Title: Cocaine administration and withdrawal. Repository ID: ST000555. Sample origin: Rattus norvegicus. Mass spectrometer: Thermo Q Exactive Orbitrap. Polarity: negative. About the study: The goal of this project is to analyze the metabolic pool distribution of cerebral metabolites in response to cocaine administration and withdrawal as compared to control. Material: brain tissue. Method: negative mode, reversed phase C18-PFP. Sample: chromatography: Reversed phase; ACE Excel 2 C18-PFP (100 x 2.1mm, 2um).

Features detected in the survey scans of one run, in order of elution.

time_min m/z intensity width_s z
1.46 371.2 6.8e3 2 -
1.46 621.1 6.3e3 1 -
1.47 678.1 2.0e4 2 1
1.47 380.2 1.6e4 2 -
1.47 146.1 1.3e4 3 1
1.47 116.1 1.1e4 2 -
1.47 459.2 8.5e3 2 -
1.47 622.2 7.8e3 2 -
1.47 376.2 7.4e3 2 -
1.47 593.1 6.4e3 2 -
1.47 286.1 6.2e3 2 -
1.47 257.1 5.4e4 2 1
1.47 476.0 3.7e4 2 1
1.47 489.5 7.6e3 2 -
1.47 125.1 7.4e3 2 -
1.47 231.2 6.3e3 3 -
1.48 501.2 2.3e4 2 1
1.48 454.2 2.1e4 3 1
1.48 290.1 1.3e4 2 1
1.48 953.0 6.8e3 2 -
1.49 160.1 2.1e4 2 -
1.49 317.1 1.1e4 2 -
1.49 400.2 1.1e4 2 1
1.50 236.1 1.7e4 2 1
1.50 224.1 1.1e4 3 -
1.50 429.2 1.1e4 2 1
1.50 453.2 1.0e4 2 -
1.50 494.9 8.6e3 2 -
1.50 272.2 7.4e3 2 -
1.50 469.4 6.4e3 2 -
1.51 243.2 2.2e4 2 -
1.51 244.2 9.8e3 2 -
1.51 221.2 2.4e4 2 -
1.51 256.2 8.8e3 2 -
1.51 465.3 8.0e3 2 -
1.51 440.2 7.6e3 4 -
1.52 324.1 3.5e4 1 1
1.52 289.1 8.7e3 2 -
1.52 279.2 8.6e3 4 -
1.53 314.1 5.8e4 2 1
1.53 167.1 2.4e4 3 1
1.53 301.2 1.1e4 2 -
1.53 475.1 9.6e3 2 -
1.53 219.1 8.6e3 2 -
1.53 541.0 8.4e3 3 -
1.53 354.2 6.4e3 3 -
1.54 622.0 2.4e4 2 1
1.54 350.1 2.4e4 4 1
1.54 302.2 6.6e3 3 -
1.54 700.1 6.6e3 3 1
1.54 274.1 3.3e4 2 -
1.54 259.1 2.1e4 2 -
1.54 206.0 2.0e4 2 1
1.54 680.0 1.9e4 2 1
1.54 436.2 1.2e4 2 -
1.54 452.2 6.6e3 15 -
1.55 257.1 2.6e4 2 -
1.55 811.0 2.1e4 3 1
1.55 629.1 1.1e4 2 1
1.55 228.1 9.4e3 2 -
1.55 427.2 8.2e3 2 -
1.55 627.2 7.9e3 4 1
1.55 833.2 7.3e3 2 1
1.55 476.3 7.3e3 2 -
1.55 663.2 7.3e3 1 1
1.55 294.2 6.6e3 2 -
1.56 567.2 1.4e4 2 1
1.56 736.1 1.0e4 2 1
1.56 964.1 8.0e3 2 1
1.56 971.5 6.8e3 2 -
1.57 557.2 1.7e4 2 1
1.57 835.1 1.1e4 3 1
1.57 307.1 8.4e3 3 -
1.57 865.6 8.0e3 2 1
1.57 675.2 7.4e3 3 -
1.57 135.0 4.4e4 2 1
1.57 802.1 3.6e4 2 -
1.57 330.1 3.0e4 2 1
1.57 543.0 2.3e4 2 1
1.57 825.0 1.8e4 2 1
1.57 598.3 7.0e3 3 -
1.58 697.0 3.5e4 1 1
1.58 208.1 2.0e4 2 -
1.58 420.2 1.9e4 2 -
1.58 244.2 7.6e3 2 -
1.59 429.1 5.5e4 2 1
1.59 229.1 1.9e4 2 -
1.59 550.8 1.2e4 1 -
1.59 634.1 8.3e3 2 -
1.60 567.1 2.1e4 2 1
1.60 591.2 1.1e4 3 -
1.60 393.2 8.8e3 2 -
1.60 753.0 8.4e3 3 1
1.60 378.2 7.1e3 2 -
1.60 402.2 6.6e3 2 -
1.60 369.1 2.4e4 2 1
1.60 372.1 2.3e4 2 1
1.60 253.2 1.2e4 5 -
1.60 592.2 7.1e3 2 -
1.61 694.9 2.8e4 1 1
1.61 435.2 1.2e4 4 -
1.61 288.2 8.0e3 2 -
1.61 243.1 7.3e3 2 -
1.61 453.2 7.2e3 3 -
1.62 848.0 5.8e4 2 1
1.62 259.2 3.9e4 2 1
1.62 977.6 2.4e4 3 -
1.62 768.9 1.7e4 2 -
1.62 587.2 1.3e4 2 1
1.62 870.1 1.2e4 2 1
1.62 895.9 1.0e4 2 1
1.62 322.1 9.0e3 3 -
1.63 316.2 2.1e4 2 -
1.63 330.1 1.3e4 3 -
1.63 134.2 8.8e3 3 -
1.63 564.3 7.4e3 3 -
1.64 383.2 2.3e4 2 1
1.64 228.1 2.0e4 2 -
1.64 251.1 1.9e4 1 -
1.64 217.1 9.1e3 2 -
1.64 540.3 9.0e3 2 -
1.65 618.4 1.3e4 2 -
1.65 454.2 1.0e4 2 1
1.65 419.2 1.0e4 2 -
1.65 162.0 8.6e3 3 -
1.65 788.4 6.9e3 3 -
1.65 677.3 6.4e3 3 1
1.66 436.3 1.2e4 2 -
1.66 590.1 7.4e3 4 -
1.66 542.3 7.4e3 2 -
1.66 427.1 6.2e3 1 -
1.67 344.0 5.6e4 2 1
1.67 619.2 2.0e4 2 1
1.67 158.1 1.5e4 2 1
1.67 336.2 7.2e3 2 1
1.67 164.1 2.3e4 1 -
1.67 137.0 1.7e4 3 -
1.67 549.1 1.1e4 2 -
1.68 933.3 4.9e4 2 1
1.68 192.0 4.4e4 2 1
1.68 484.9 3.3e4 2 1
1.68 157.1 3.1e4 2 -
1.68 421.0 1.7e4 2 1
1.68 544.0 8.4e3 2 -
1.68 437.3 6.8e3 3 -
1.68 956.2 6.3e3 2 1
1.68 484.2 6.3e3 3 -
1.69 175.1 1.8e4 2 -
1.69 241.9 1.6e4 2 -
1.69 269.1 1.0e4 3 -
1.70 475.2 1.2e4 2 -
1.70 635.3 9.6e3 4 1
1.70 266.1 8.5e3 2 -
1.70 461.1 6.8e3 2 -
1.70 174.1 6.4e3 3 -
1.71 250.1 3.8e4 2 -
1.71 400.2 2.0e4 2 1
1.71 227.1 2.0e4 2 -
1.71 259.1 2.0e4 2 -
1.71 395.2 9.4e3 3 -
1.71 635.2 6.2e3 5 -
1.71 160.0 3.0e4 2 -
1.71 488.1 6.8e3 6 1
1.72 976.4 3.9e4 1 1
1.72 684.0 9.7e3 2 -
1.72 244.1 8.8e3 2 -
1.72 331.2 8.1e3 2 -
1.72 998.3 7.3e3 2 1
1.72 229.2 6.6e3 3 -
1.72 772.5 6.5e3 4 1
1.73 238.1 4.6e4 2 1
1.73 274.1 1.3e4 2 -
1.73 194.2 9.6e3 2 -
1.73 454.2 8.6e3 3 -
1.74 257.1 2.9e4 2 -
1.74 258.2 2.8e4 2 -
1.74 256.3 1.7e4 3 -
1.74 125.0 1.6e4 2 -
1.74 281.1 1.4e4 2 -
1.74 854.2 1.0e4 5 1
1.74 263.1 1.0e4 3 1
1.75 811.1 3.1e4 2 1
1.75 267.1 2.4e4 2 -
1.75 410.2 3.4e4 2 1
1.75 400.2 1.6e4 2 -
1.75 468.1 9.1e3 3 -
1.75 549.3 7.7e3 2 -
1.76 383.1 2.5e4 2 -
1.76 362.2 1.1e4 2 1
1.76 469.2 8.3e3 2 -
1.77 279.1 5.0e4 2 1
1.77 131.0 1.4e4 2 -
1.77 719.3 1.2e4 3 1
1.77 562.2 7.1e3 2 -
1.78 187.1 6.3e3 3 -
1.78 426.1 5.1e4 2 1
1.78 267.1 3.2e4 2 1
1.78 313.2 2.2e4 2 -
1.78 544.0 8.2e3 2 -
1.79 257.0 3.9e4 2 -
1.79 252.1 3.8e4 2 1
1.79 542.0 1.3e4 3 1
1.79 545.1 1.2e4 2 -
1.81 976.9 3.6e4 2 1
1.81 661.9 2.3e4 1 1
1.81 684.2 1.5e4 3 -
1.81 738.7 1.2e4 3 -
1.81 458.3 1.0e4 2 -
1.81 415.2 6.7e3 2 -
1.81 999.1 6.5e3 4 -
1.81 467.1 6.3e3 2 -
1.82 202.0 5.6e4 2 1
1.82 607.2 4.4e4 3 1
1.82 609.3 3.1e4 3 1
1.82 130.1 2.2e4 3 -
1.82 661.2 1.4e4 2 -
1.82 899.4 1.1e4 3 -
1.82 551.0 9.4e3 3 -
1.82 390.1 9.0e3 3 -
1.82 593.3 8.4e3 2 1
1.82 916.2 6.9e3 2 1
1.82 814.8 6.8e3 2 -
1.82 281.1 4.9e4 2 1
1.82 190.1 2.4e4 2 1
1.82 522.2 1.9e4 2 -
1.82 922.2 1.5e4 2 -
1.82 924.2 8.0e3 3 -
1.82 705.1 6.8e3 5 -
1.82 638.2 6.6e3 2 -
1.83 395.2 1.4e4 3 -
1.83 712.2 6.5e3 2 1
1.84 677.4 2.7e4 2 -
1.84 419.2 1.0e4 3 -
1.85 243.1 5.0e4 2 1
1.85 235.1 1.9e4 2 1
1.85 187.1 1.5e4 2 -
1.85 759.6 1.2e4 3 -
1.85 652.9 1.1e4 3 -
1.85 153.1 1.0e4 2 -
1.85 758.7 9.1e3 5 -
1.85 759.1 2.1e4 5 1
1.85 240.0 1.7e4 2 -
1.85 443.2 9.4e3 2 -
1.85 341.1 7.9e3 3 1
1.85 444.2 6.3e3 2 -
1.86 436.2 3.7e4 3 1
1.86 315.2 1.4e4 2 -
1.86 270.1 1.1e4 2 -
1.88 352.1 2.0e4 3 -
1.88 542.0 9.4e3 3 -
1.89 272.1 1.5e4 2 -
1.89 775.0 8.9e3 3 -
1.89 452.4 1.4e4 3 -
1.89 775.7 6.1e3 3 -
1.90 453.3 3.5e4 2 1
1.90 356.0 1.9e4 2 -
1.90 499.2 1.8e4 2 1
1.90 241.1 7.9e3 2 -
1.91 331.2 1.2e4 2 -
1.91 332.2 6.5e3 2 -
1.92 551.2 9.1e3 3 1
1.92 526.2 8.4e3 2 1
1.92 239.1 7.7e3 2 -
1.92 231.1 3.7e4 2 1
1.92 715.1 3.3e4 4 1
1.92 220.1 2.6e4 2 -
1.92 218.1 2.5e4 2 -
1.92 215.1 2.1e4 2 -
1.92 521.3 9.8e3 2 -
1.92 596.4 9.4e3 3 1
1.92 315.1 8.7e3 3 -
1.92 617.4 8.5e3 3 -
1.92 230.1 7.4e3 4 -
1.92 618.3 6.6e3 3 -
1.93 715.4 3.7e4 4 1
1.93 540.4 2.9e4 2 1
1.93 345.1 2.9e4 2 1
1.93 385.3 2.5e4 2 1
1.93 187.1 2.2e4 2 -
1.93 245.2 2.1e4 2 -
1.93 240.1 1.4e4 2 -
1.93 344.2 1.1e4 2 -
1.93 542.4 1.1e4 2 -
1.93 234.1 1.1e4 1 -
1.93 367.3 9.7e3 3 -
1.93 753.5 9.6e3 3 -
1.93 154.1 9.5e3 2 -
1.93 170.3 8.3e3 2 -
1.93 360.2 8.0e3 2 -
1.93 387.3 8.0e3 2 -
1.93 413.2 7.6e3 3 -
1.93 619.3 7.6e3 2 -
1.93 754.4 7.5e3 2 -
1.93 333.1 7.3e3 3 1
1.93 917.1 7.2e3 3 -
1.93 908.4 7.1e3 3 -
1.93 560.2 6.6e3 3 -
1.93 311.2 6.6e3 2 -
1.93 580.3 6.4e3 4 -
1.93 298.2 6.2e3 3 -
1.93 383.2 6.1e3 3 -
1.94 549.2 4.3e4 2 1
1.94 210.1 9.6e3 3 1
1.94 918.2 8.2e3 3 -
1.94 572.2 8.0e3 3 -
1.94 907.4 6.6e3 6 -
1.95 375.1 1.3e4 2 1
1.95 314.2 9.4e3 3 -
1.95 524.4 9.0e3 3 -
1.95 377.2 8.7e3 2 -
1.95 525.3 7.1e3 3 -
1.95 532.3 7.1e3 2 -
1.95 737.2 6.6e3 3 -
1.95 368.2 5.4e4 2 -
1.95 369.1 4.7e4 3 1
1.95 293.1 1.8e4 2 1
1.95 322.1 1.6e4 2 -
1.95 438.2 1.5e4 2 1
1.95 308.2 1.4e4 2 -
1.95 326.1 1.2e4 1 -
1.95 803.5 1.2e4 1 1
1.95 691.2 8.9e3 2 -
1.95 192.1 6.8e3 3 -
1.95 301.2 6.5e3 5 -
1.96 683.1 5.7e4 1 1
1.96 329.0 3.0e4 2 1
1.96 147.1 1.9e4 2 -
1.96 556.3 1.5e4 3 1
1.96 862.2 1.3e4 4 -
1.96 328.2 1.2e4 2 -
1.96 335.2 1.2e4 2 1
1.96 721.2 1.1e4 2 -
1.96 349.2 9.9e3 2 -
1.96 722.2 9.5e3 3 -
1.96 723.1 9.2e3 2 -
1.96 693.2 8.6e3 3 -
1.96 351.2 8.4e3 3 -
1.96 869.3 8.3e3 2 1
1.96 194.1 8.2e3 2 -
1.96 604.0 7.8e3 4 1
1.96 449.2 6.9e3 2 -
1.96 890.2 6.7e3 3 -
1.96 694.3 6.1e3 2 -
1.97 644.0 1.7e4 2 1
1.97 900.4 1.6e4 2 1
1.97 205.1 9.9e3 2 -
1.97 219.2 8.3e3 5 -
1.97 862.7 8.2e3 4 -
1.97 675.3 8.2e3 2 1
1.97 606.2 7.4e3 3 -
1.97 886.3 7.1e3 3 1
1.97 610.3 6.9e3 2 1
1.97 868.1 6.8e3 3 -
1.97 554.3 6.7e3 3 -
1.97 942.7 6.2e3 3 -
1.98 358.2 4.4e4 2 1
1.98 258.2 3.5e4 3 1
1.98 712.1 7.7e3 2 -
1.98 797.2 6.6e3 4 -
1.98 575.2 6.3e3 3 -
1.98 222.0 5.9e4 2 1
1.98 178.1 1.7e4 2 -
1.98 431.1 7.1e3 3 -
1.98 923.7 6.9e3 4 -
1.99 266.0 4.5e4 2 -
1.99 134.0 3.0e4 1 -
1.99 823.1 2.4e4 2 -
1.99 533.1 1.1e4 2 -
1.99 825.1 7.4e3 3 -
1.99 430.2 6.3e3 2 -
2.00 304.1 1.6e4 2 1
2.00 716.4 1.2e4 3 -
2.00 306.2 1.1e4 2 1
2.00 541.2 7.9e3 3 -
2.00 300.2 7.1e3 2 -
2.01 283.3 7.0e3 6 -
2.01 129.1 6.2e3 5 -
2.01 705.6 1.9e4 2 1
2.01 680.3 1.5e4 5 -
2.01 477.2 8.7e3 2 -
2.01 725.2 7.5e3 2 -
2.01 702.3 6.7e3 5 -
2.02 194.0 1.8e4 2 1
2.02 267.1 1.0e4 4 -
2.03 251.1 2.1e4 2 1
2.03 592.2 1.2e4 2 1
2.04 590.3 1.6e4 2 1
2.04 199.1 8.5e3 2 1
2.05 313.1 4.1e4 2 1
2.05 178.1 1.2e4 2 -
2.05 681.3 7.8e3 4 -
2.05 416.1 2.6e4 2 1
2.05 810.2 1.5e4 2 1
2.05 311.1 1.1e4 2 -
2.06 411.2 1.3e4 3 -
2.06 425.2 6.4e3 2 -
2.07 692.0 1.9e4 2 1
2.07 728.4 1.5e4 2 1
2.07 179.1 1.4e4 2 -
2.07 778.0 1.4e4 5 1
